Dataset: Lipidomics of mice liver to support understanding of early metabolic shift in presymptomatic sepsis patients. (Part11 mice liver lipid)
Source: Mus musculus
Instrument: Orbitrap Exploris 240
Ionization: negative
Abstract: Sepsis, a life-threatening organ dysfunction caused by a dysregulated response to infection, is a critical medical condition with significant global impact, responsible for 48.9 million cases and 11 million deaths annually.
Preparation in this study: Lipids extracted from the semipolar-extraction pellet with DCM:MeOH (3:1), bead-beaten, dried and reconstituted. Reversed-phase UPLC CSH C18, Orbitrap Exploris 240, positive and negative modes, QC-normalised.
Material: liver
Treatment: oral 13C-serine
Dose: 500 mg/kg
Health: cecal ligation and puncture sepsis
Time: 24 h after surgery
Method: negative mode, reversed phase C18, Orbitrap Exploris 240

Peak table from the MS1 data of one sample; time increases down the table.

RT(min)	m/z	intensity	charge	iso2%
3.18	644.850	5.8e4	-	-
3.19	494.245	2.0e5	-	-
3.19	545.272	1.4e5	-	-
3.19	541.148	1.0e5	-	-
3.19	543.145	7.8e4	-	-
3.22	665.137	2.2e5	1	32
3.22	492.109	8.1e4	-	-
3.22	504.135	6.2e4	-	-
3.23	725.123	2.6e5	1	35
3.23	521.082	2.1e5	1	22
3.23	681.096	1.9e5	1	43
3.23	647.109	1.3e5	-	-
3.25	648.109	9.2e4	-	-
3.25	582.141	8.0e4	-	-
3.25	611.133	7.6e4	1	-
3.25	700.021	6.0e4	-	-
3.26	659.999	3.0e5	1	96
3.26	680.057	2.1e5	1	32
3.26	535.134	2.1e5	1	25
3.26	663.995	1.2e5	1	-
3.26	649.131	9.4e4	1	-
3.26	502.138	9.1e4	-	-
3.26	623.109	8.3e4	1	100
3.26	701.085	7.6e4	-	-
3.26	693.035	7.3e4	-	-
3.26	719.092	6.9e4	-	-
3.26	607.136	6.8e4	1	-
3.26	598.130	6.6e4	-	-
3.26	720.011	5.9e4	-	-
3.27	565.281	6.6e4	-	-
3.28	736.519	2.0e5	1	18
3.28	313.054	6.8e4	-	-
3.32	494.106	7.8e4	-	-
3.36	217.866	9.1e4	-	-
3.36	261.892	8.5e4	-	-
3.36	229.921	8.4e4	-	-
3.36	231.917	7.6e4	-	-
3.36	239.949	6.9e4	-	-
3.36	416.074	6.8e4	-	-
3.36	303.939	6.3e4	-	-
3.36	212.911	6.1e4	-	-
3.36	418.071	5.7e4	-	-
3.37	205.840	2.0e5	-	-
3.37	207.837	2.0e5	-	-
3.37	257.819	1.1e5	-	-
3.37	200.859	6.6e4	-	-
3.37	209.834	6.4e4	-	-
3.37	225.897	6.3e4	-	-
3.42	621.111	6.1e4	1	29
3.45	725.124	3.5e5	1	-
3.46	521.083	2.9e5	1	33
3.46	746.024	1.0e5	1	68
3.46	611.133	8.2e4	1	41
3.46	647.108	8.1e4	-	-
3.46	735.996	6.0e4	1	95
3.46	674.128	5.8e4	1	-
3.57	681.078	8.1e4	1	31
3.67	882.549	8.6e4	1	-
3.72	368.889	1.1e5	-	-
3.72	846.146	9.5e4	-	-
3.72	566.835	9.0e4	-	-
3.72	518.833	7.3e4	-	-
3.72	807.042	6.9e4	-	-
3.72	491.360	5.9e4	-	-
3.74	755.174	3.1e5	1	46
3.74	834.550	2.8e5	1	-
3.74	995.460	2.4e5	1	-
3.74	774.143	2.1e5	1	-
3.74	816.154	1.7e5	1	-
3.74	1063.447	1.7e5	-	-
3.74	798.166	1.3e5	-	-
3.74	224.028	1.1e5	-	-
3.74	797.165	1.1e5	-	-
3.74	891.170	1.0e5	1	-
3.74	498.848	8.6e4	-	-
3.74	384.875	8.1e4	-	-
3.74	296.882	7.7e4	-	-
3.74	259.934	7.5e4	-	-
3.74	312.172	5.8e4	-	-
3.75	831.043	3.5e5	1	78
3.75	1457.241	2.8e5	1	-
3.75	868.049	2.8e5	1	100
3.75	746.168	2.8e5	1	69
3.75	297.047	2.5e5	-	-
3.75	1420.264	2.3e5	1	-
3.75	203.074	2.3e5	-	-
3.75	771.146	2.2e5	-	-
3.75	848.008	2.2e5	1	-
3.75	201.071	2.1e5	-	-
3.75	241.056	2.1e5	-	-
3.75	772.147	2.0e5	-	-
3.75	841.173	1.2e5	-	-
3.75	1001.478	1.0e5	-	-
3.75	227.496	9.7e4	-	-
3.75	816.070	9.0e4	-	-
3.75	706.821	8.8e4	-	-
3.75	492.898	8.8e4	-	-
3.75	842.156	7.9e4	-	-
3.75	878.078	7.8e4	-	-
3.75	227.491	7.5e4	-	-
3.75	394.892	6.1e4	-	-
3.75	232.764	5.8e4	-	-
3.76	844.013	3.5e5	1	104
3.76	843.146	3.4e5	1	45
3.76	812.116	3.3e5	1	45
3.76	519.103	2.8e5	1	42
3.76	773.142	2.6e5	-	-
3.76	1456.241	1.6e5	-	-
3.76	815.153	1.5e5	-	-
3.76	806.041	1.4e5	-	-
3.76	590.446	9.1e4	-	-
3.76	504.865	8.8e4	-	-
3.76	280.941	6.9e4	-	-
3.76	436.878	6.7e4	-	-
3.76	855.052	6.4e4	-	-
3.77	645.130	6.9e4	-	-
3.78	744.047	1.4e5	-	-
3.78	446.905	1.2e5	-	-
3.78	443.248	1.1e5	-	-
3.80	559.216	3.3e5	1	16
3.80	568.112	8.1e4	-	-
3.80	578.141	7.5e4	-	-
3.80	313.054	6.1e4	-	-
3.80	570.109	5.9e4	-	-
3.83	794.498	9.0e4	1	-
3.86	858.550	5.8e4	1	-
3.88	755.115	1.1e5	1	44
3.89	917.540	6.1e4	1	-
3.90	494.106	7.0e4	-	-
3.93	841.502	2.9e5	1	19
3.93	492.109	6.6e4	-	-
3.95	261.892	8.2e4	-	-
3.95	209.834	8.1e4	-	-
3.95	504.135	6.8e4	1	-
3.95	229.874	6.2e4	-	-
3.95	263.889	6.1e4	-	-
3.96	715.125	5.9e4	1	46
3.98	560.435	7.7e4	1	-
3.99	602.446	9.3e4	1	-
4.00	219.892	7.5e4	-	-
4.01	412.192	2.7e5	1	8
4.01	402.163	2.1e5	1	33
4.01	448.099	1.6e5	-	-
4.01	384.196	1.5e5	1	-
4.01	454.134	1.4e5	1	58
4.01	867.517	9.8e4	1	-
4.01	425.169	9.0e4	1	-
4.01	491.359	8.6e4	1	-
4.01	504.116	8.4e4	1	56
4.01	221.889	7.2e4	-	-
4.01	428.187	7.1e4	-	-
4.01	731.508	6.4e4	1	-
4.02	495.221	2.8e5	1	-
4.02	445.239	1.4e5	1	-
4.02	537.268	9.6e4	-	-
4.02	733.486	7.4e4	1	-
4.02	283.264	6.4e4	-	-
4.02	731.065	6.2e4	1	-
4.02	803.103	6.0e4	1	78
4.02	611.167	5.7e4	-	-
4.03	721.127	8.8e4	1	91
4.06	885.489	1.1e5	1	-
4.06	947.459	9.1e4	1	-
4.06	755.114	7.7e4	1	46
4.08	502.138	9.3e4	-	-
4.09	257.819	1.1e5	-	-
4.10	510.197	7.7e4	-	-
4.10	546.174	6.6e4	-	-
4.10	548.171	6.6e4	-	-
4.11	799.141	2.9e5	1	57
4.11	764.550	1.0e5	1	-
4.11	607.328	7.6e4	-	-
4.16	748.051	8.9e4	1	93
4.22	207.837	2.3e5	-	-
4.22	229.921	9.4e4	-	-
4.22	217.866	8.8e4	-	-
4.22	239.949	6.5e4	-	-
4.23	604.461	1.1e5	1	-
4.26	799.141	1.1e5	-	-
4.28	793.502	1.6e5	1	22
4.32	867.516	1.2e5	1	19
4.35	574.451	2.4e5	1	9
4.35	671.099	1.1e5	1	47
4.37	916.007	7.7e4	1	-
4.39	905.112	1.9e5	1	60
4.40	831.113	8.2e4	1	62
4.40	914.010	6.2e4	1	-
4.42	801.140	6.7e4	-	-
4.42	769.148	6.1e4	1	54
4.42	813.975	5.8e4	-	-
4.43	765.990	2.9e5	1	42
4.43	763.992	2.6e5	1	-
4.43	727.101	2.5e5	1	47
4.43	769.502	2.3e5	1	-
4.43	774.021	1.4e5	1	79
4.43	755.962	8.5e4	1	52
4.43	815.973	5.8e4	-	-
4.46	695.130	9.0e4	1	-
4.46	316.948	6.4e4	-	-
4.50	574.451	1.4e5	-	-
